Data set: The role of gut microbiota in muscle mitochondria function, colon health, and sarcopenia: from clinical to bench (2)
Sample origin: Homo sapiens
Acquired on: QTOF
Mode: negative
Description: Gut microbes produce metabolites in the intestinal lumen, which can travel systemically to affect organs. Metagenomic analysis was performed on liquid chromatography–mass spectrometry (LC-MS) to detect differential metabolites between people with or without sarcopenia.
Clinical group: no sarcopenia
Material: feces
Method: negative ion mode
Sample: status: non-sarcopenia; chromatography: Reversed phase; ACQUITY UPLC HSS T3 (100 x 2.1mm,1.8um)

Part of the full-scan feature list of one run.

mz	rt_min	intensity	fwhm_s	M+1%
291.936	5.35	6.2e2	4	-
283.005	5.35	6.2e2	5	-
369.912	5.35	5.4e2	5	-
373.052	5.35	5.1e2	3	-
471.164	5.35	3.5e2	2	-
181.123	5.36	6.5e2	2	-
303.171	5.36	5.9e2	2	-
103.977	5.36	5.0e2	7	-
371.910	5.36	3.2e2	4	-
297.020	5.36	2.8e2	2	-
225.113	5.37	6.4e2	3	-
607.312	5.37	5.9e2	4	-
293.932	5.37	4.1e2	3	-
381.227	5.38	8.1e2	3	-
222.831	5.39	6.0e2	16	-
253.827	5.40	4.4e2	32	-
305.150	5.40	3.8e2	3	-
557.277	5.40	3.8e2	3	-
147.046	5.41	5.1e2	2	-
243.160	5.41	4.7e2	31	-
343.212	5.42	9.9e2	4	-
434.207	5.42	4.0e2	2	-
443.256	5.43	3.8e2	2	-
166.834	5.43	2.9e2	5	-
327.087	5.44	4.5e2	3	-
261.170	5.44	2.7e2	3	-
122.894	5.44	2.6e2	5	-
329.233	5.46	5.0e2	6	-
273.077	5.47	4.5e2	2	-
515.268	5.47	4.3e2	3	-
379.212	5.48	5.9e2	3	-
166.866	5.48	4.7e2	76	-
296.114	5.48	4.2e2	2	-
430.226	5.48	3.5e2	2	-
232.059	5.49	4.1e2	24	-
201.889	5.49	3.0e2	5	-
285.114	5.50	6.2e2	3	-
258.819	5.50	4.8e2	76	-
740.272	5.50	3.2e2	3	-
257.174	5.50	2.7e2	5	-
195.933	5.51	8.1e2	40	-
173.013	5.51	3.7e2	19	-
119.036	5.51	3.3e2	8	-
271.061	5.51	2.7e2	2	-
387.201	5.52	8.2e2	4	-
607.312	5.52	4.7e2	3	-
184.877	5.52	2.7e2	6	-
201.834	5.53	1.1e3	86	-
127.871	5.53	5.0e2	11	-
254.949	5.53	3.5e2	18	-
545.277	5.53	3.5e2	2	-
261.813	5.53	2.9e2	8	-
281.248	5.54	2.5e2	7	-
405.264	5.55	4.9e2	6	-
201.149	5.55	3.5e2	7	-
241.144	5.56	4.5e2	73	-
255.768	5.56	3.1e2	5	-
261.170	5.57	4.4e2	6	-
598.081	5.59	9.3e2	3	-
558.194	5.59	6.6e2	3	-
600.079	5.59	5.1e2	3	-
194.928	5.60	9.1e2	95	-
571.184	5.60	6.7e2	3	-
215.129	5.62	9.0e2	3	-
201.802	5.63	9.3e2	126	-
172.994	5.63	8.1e2	4	-
345.228	5.64	9.5e2	3	-
455.206	5.64	6.9e2	3	-
634.040	5.64	5.8e2	2	-
466.264	5.64	4.9e2	5	-
556.177	5.64	3.3e2	2	-
618.045	5.65	8.3e2	3	-
616.046	5.65	8.2e2	3	-
632.040	5.65	5.1e2	2	-
585.193	5.65	4.9e2	2	-
553.173	5.65	4.7e2	2	-
569.169	5.65	4.5e2	2	-
327.217	5.66	5.3e2	10	-
439.244	5.66	2.3e2	3	-
430.225	5.67	3.8e2	4	-
331.247	5.67	3.6e2	4	-
110.984	5.67	2.8e2	2	-
442.188	5.69	3.3e2	2	-
391.248	5.71	5.6e2	2	-
235.097	5.72	7.9e2	3	-
567.297	5.72	3.4e2	5	-
121.029	5.72	3.8e2	3	-
407.279	5.73	1.1e3	4	-
160.110	5.73	5.3e2	2	-
366.938	5.74	8.4e2	3	-
218.079	5.74	5.1e2	2	-
183.139	5.75	5.8e2	6	-
116.050	5.75	4.8e2	3	-
203.093	5.75	3.9e2	2	-
443.256	5.75	3.3e2	4	-
445.189	5.77	1.1e3	4	-
222.831	5.77	5.3e2	36	-
283.118	5.77	4.5e2	2	-
243.160	5.77	4.2e2	38	-
103.977	5.77	2.9e2	4	-
